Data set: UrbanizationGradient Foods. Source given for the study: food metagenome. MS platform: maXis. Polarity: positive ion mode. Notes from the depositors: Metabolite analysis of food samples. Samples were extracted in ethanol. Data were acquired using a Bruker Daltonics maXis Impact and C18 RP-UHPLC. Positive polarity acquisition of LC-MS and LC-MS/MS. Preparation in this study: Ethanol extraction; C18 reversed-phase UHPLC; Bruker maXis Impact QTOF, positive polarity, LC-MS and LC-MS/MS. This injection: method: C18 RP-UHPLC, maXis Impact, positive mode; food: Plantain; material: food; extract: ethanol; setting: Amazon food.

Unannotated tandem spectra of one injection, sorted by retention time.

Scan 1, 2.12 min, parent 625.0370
m/z	intensity
622.029	100
623.032	19
540.006	12
477.989	5
558.017	4
393.970	3
455.987	2
475.993	2

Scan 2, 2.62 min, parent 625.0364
m/z	intensity
622.028	100
623.032	19
540.006	12
477.990	5
558.017	4
393.971	3
455.987	3
475.994	2

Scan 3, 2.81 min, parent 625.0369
m/z	intensity
622.029	100
623.032	19
540.007	12
477.989	5
558.016	4
393.970	3
455.987	2
475.994	2

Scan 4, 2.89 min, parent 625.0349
m/z	intensity
622.029	100
623.031	20
540.006	12
477.989	5
558.016	4
475.995	3
393.971	3
455.988	2

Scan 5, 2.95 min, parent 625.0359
m/z	intensity
622.029	100
623.032	20
540.006	12
477.990	4
558.017	4
475.994	3
393.971	2
455.988	2

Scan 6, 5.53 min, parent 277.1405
m/z	intensity
201.046	100
219.057	32
121.100	8
277.140	8
137.098	6
143.028	6
112.990	5
175.084	5
183.034	5

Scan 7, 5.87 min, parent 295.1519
m/z	intensity
130.032	100
123.079	21
237.112	16
293.134	12
123.040	10
109.102	10
86.007	8
179.073	8
157.019	8
121.100	8

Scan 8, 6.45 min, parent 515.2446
m/z	intensity
184.072	100
123.041	27
137.058	20
237.108	20
267.120	11
223.093	11
165.051	11
124.998	9
211.091	9
251.125	8

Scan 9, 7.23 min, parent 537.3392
m/z	intensity
537.340	100
193.084	8
123.041	8
209.078	6
237.111	6
293.136	5
137.057	5
281.140	5
121.062	5
307.148	5

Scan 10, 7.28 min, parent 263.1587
m/z	intensity
151.032	100
207.094	71
263.156	61
139.006	10
123.083	6
152.034	6
79.054	5
163.034	4
81.072	4

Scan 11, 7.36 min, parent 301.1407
m/z	intensity
165.977	100
166.982	21
123.080	12
167.974	9
109.102	7
268.012	6
209.079	6
269.018	5
97.064	5
123.116	4

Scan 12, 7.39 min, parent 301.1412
m/z	intensity
165.978	100
123.078	17
166.985	12
139.007	8
111.046	7
268.013	7
167.971	6
137.097	6
123.040	6
69.072	5

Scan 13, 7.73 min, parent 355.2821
m/z	intensity
355.282	100
209.078	13
123.040	9
353.157	8
123.084	6
191.065	5
121.066	5
97.064	5
181.082	4
223.089	4

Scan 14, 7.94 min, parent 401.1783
m/z	intensity
399.306	100
123.042	17
137.056	11
165.054	11
97.066	9
237.109	9
195.099	7
123.080	7
181.081	7
109.064	6

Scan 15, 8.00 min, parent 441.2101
m/z	intensity
237.109	100
283.263	52
340.321	46
137.058	44
97.066	38
123.042	38
209.075	38
125.020	33
251.124	28
181.085	28

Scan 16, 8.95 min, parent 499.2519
m/z	intensity
330.949	100
331.955	64
272.973	19
332.947	17
298.977	12
333.952	11
123.040	9
237.109	7
166.985	7
181.084	6

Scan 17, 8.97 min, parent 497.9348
m/z	intensity
330.948	100
331.955	66
332.950	26
272.974	19
497.936	14
123.042	12
333.951	10
267.004	9
298.976	9
166.984	9

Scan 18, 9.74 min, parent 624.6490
m/z	intensity
622.029	100
312.326	75
623.032	18
313.330	17
540.007	12
477.990	5
558.018	4
475.994	3
393.971	3
455.989	2

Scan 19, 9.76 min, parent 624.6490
m/z	intensity
622.029	100
623.032	18
312.326	13
540.007	12
477.990	4
558.016	4
313.330	3
475.994	3
393.971	2
455.989	2

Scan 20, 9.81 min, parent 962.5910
m/z	intensity
962.592	100
681.345	8
683.364	6
682.350	3
684.367	3
799.535	2
347.094	1
123.042	1
237.109	1
181.087	1

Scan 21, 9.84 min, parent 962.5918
m/z	intensity
962.590	100
681.345	8
683.359	8
682.355	3
197.079	2
209.078	2
684.366	2
123.041	2
271.115	2
211.095	2

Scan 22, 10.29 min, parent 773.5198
m/z	intensity
773.519	100
184.073	27
495.296	10
519.293	10
123.041	9
209.079	9
197.078	7
137.057	7
237.109	6
195.100	5

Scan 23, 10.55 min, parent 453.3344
m/z	intensity
187.036	100
123.041	12
453.332	11
188.039	8
451.253	8
209.076	8
109.101	8
237.111	7
193.084	7
179.067	7

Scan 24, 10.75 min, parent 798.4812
m/z	intensity
167.993	100
780.469	20
798.479	17
337.275	13
781.473	12
169.989	9
168.996	9
259.207	6
782.472	5
338.278	3

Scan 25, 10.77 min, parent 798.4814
m/z	intensity
167.993	100
780.468	22
798.480	17
337.276	14
781.472	13
168.996	8
169.988	6
259.207	5
123.041	5
338.276	4

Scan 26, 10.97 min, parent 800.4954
m/z	intensity
167.993	100
782.484	22
800.497	17
783.489	11
337.275	9
168.996	9
169.989	8
784.485	6
279.231	4
353.270	3

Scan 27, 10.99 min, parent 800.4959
m/z	intensity
167.993	100
782.486	22
800.497	15
783.488	14
168.997	11
337.274	10
169.989	8
784.490	6
279.232	5
353.270	3

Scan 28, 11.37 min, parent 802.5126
m/z	intensity
167.993	100
784.502	24
802.511	12
785.502	11
169.989	10
339.289	9
168.996	9
337.275	6
786.497	4
197.078	3

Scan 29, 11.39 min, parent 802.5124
m/z	intensity
167.993	100
784.500	19
802.511	13
339.288	11
785.504	10
168.996	9
169.989	6
353.269	4
786.500	3
335.257	3

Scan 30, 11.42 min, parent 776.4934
m/z	intensity
167.993	100
758.485	21
776.495	18
313.274	15
759.487	15
168.997	9
261.222	7
169.989	7
184.075	6
295.152	5

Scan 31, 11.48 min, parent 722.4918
m/z	intensity
551.329	100
607.391	96
495.266	84
663.454	67
552.332	37
608.395	37
664.456	33
496.270	24
685.436	21
439.202	14

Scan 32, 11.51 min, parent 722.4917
m/z	intensity
551.329	100
607.392	92
495.267	85
663.454	64
608.395	39
552.333	37
664.457	31
496.270	28
685.437	21
439.204	16

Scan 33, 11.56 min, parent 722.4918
m/z	intensity
551.329	100
607.392	90
495.267	89
663.454	60
552.333	38
608.395	37
496.270	29
664.457	28
685.436	21
439.204	17

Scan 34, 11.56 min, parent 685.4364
m/z	intensity
685.437	100

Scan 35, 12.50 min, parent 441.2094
m/z	intensity
123.042	100
237.109	44
209.077	44
197.079	43
181.083	30
179.066	28
195.099	27
255.119	27
223.095	26
137.057	26

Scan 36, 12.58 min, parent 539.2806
m/z	intensity
282.280	100
123.042	63
295.150	47
237.109	43
193.084	39
179.066	33
251.125	32
223.092	31
283.283	30
539.276	28

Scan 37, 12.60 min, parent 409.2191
m/z	intensity
237.109	100
123.040	61
179.067	58
223.095	54
409.220	52
407.241	43
407.203	36
177.086	35
179.104	35
293.136	31

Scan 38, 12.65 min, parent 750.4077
m/z	intensity
709.383	100
711.380	60
710.384	42
712.383	20
123.042	10
197.080	6
211.093	6
237.110	5
385.183	5
195.098	5

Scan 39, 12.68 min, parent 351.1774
m/z	intensity
293.135	100
351.175	72
349.197	67
235.093	59
123.041	56
179.067	41
349.161	34
291.157	32
223.094	32
233.113	31

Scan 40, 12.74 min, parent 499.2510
m/z	intensity
123.041	100
237.110	74
137.057	54
209.079	53
197.077	48
181.082	42
499.251	39
193.084	33
195.098	33
221.115	29

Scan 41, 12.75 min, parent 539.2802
m/z	intensity
282.278	100
123.041	51
295.151	43
251.125	39
293.136	37
137.058	36
209.078	31
193.083	29
181.085	27
537.256	27

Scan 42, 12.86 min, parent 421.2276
m/z	intensity
421.224	100
193.083	53
123.041	41
321.144	37
419.274	36
237.110	35
179.068	33
363.177	31
419.316	31
419.204	30

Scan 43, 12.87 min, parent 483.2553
m/z	intensity
123.041	100
237.110	63
181.083	52
179.067	49
195.098	40
267.121	33
193.083	32
295.151	32
197.078	32
209.076	31

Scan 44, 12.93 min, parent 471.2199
m/z	intensity
209.078	100
123.041	95
193.083	40
197.076	40
181.083	38
137.056	36
267.118	32
283.117	32
223.093	31
281.135	30

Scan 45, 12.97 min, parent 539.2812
m/z	intensity
282.281	100
123.042	66
237.109	58
295.114	52
181.083	51
195.097	42
223.094	38
251.124	36
295.150	34
197.078	34

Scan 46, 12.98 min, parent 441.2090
m/z	intensity
123.041	100
237.109	56
209.078	53
193.082	47
197.077	38
121.062	34
267.120	33
181.083	33
235.130	33
255.119	33

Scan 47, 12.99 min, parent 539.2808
m/z	intensity
123.041	100
282.280	98
181.082	79
237.109	63
295.152	51
235.130	47
193.082	44
537.260	44
253.103	42
209.078	42

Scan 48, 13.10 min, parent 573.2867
m/z	intensity
123.041	100
329.155	67
197.078	57
137.057	52
181.082	42
255.118	41
267.120	34
209.079	33
237.109	30
253.105	29

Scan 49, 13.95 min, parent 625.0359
m/z	intensity
622.029	100
623.031	20
540.006	11
477.989	5
558.017	4
393.971	2
475.994	2
455.988	2
